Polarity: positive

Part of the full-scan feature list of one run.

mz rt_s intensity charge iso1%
174.054 160 1.5e4 - -
371.225 160 9.0e3 1 18
117.057 160 7.3e3 - -
146.059 160 6.4e3 - -
116.060 160 5.9e3 - -
327.607 160 3.4e3 - -
440.257 160 3.3e3 - -
255.945 160 1.2e4 - -
593.908 160 8.0e3 - -
594.107 160 6.6e3 - -
593.704 160 5.6e3 - -
824.259 160 3.5e3 - -
440.248 160 3.5e3 - -
987.908 160 3.4e3 - -
988.511 160 3.3e3 - -
706.083 160 2.6e4 - -
706.224 160 2.4e4 - -
706.369 160 1.9e4 - -
705.940 160 1.9e4 - -
823.596 160 1.7e4 - -
618.078 160 1.6e4 - -
617.948 160 1.5e4 - -
617.823 160 1.2e4 - -
618.202 160 1.2e4 - -
823.428 160 1.2e4 3 130
823.929 160 1.1e4 - -
706.512 160 1.1e4 - -
494.020 160 7.3e3 2 58
705.798 160 6.8e3 1 50
706.655 160 5.6e3 - -
988.310 160 4.4e3 - -
823.261 160 4.2e3 - -
658.353 160 3.8e3 3 77
711.792 160 3.4e3 - -
494.268 161 7.9e3 - -
585.141 161 5.5e3 - -
584.974 161 5.3e3 3 69
368.696 161 5.2e3 2 40
988.112 161 5.0e3 - -
701.763 161 4.3e3 - -
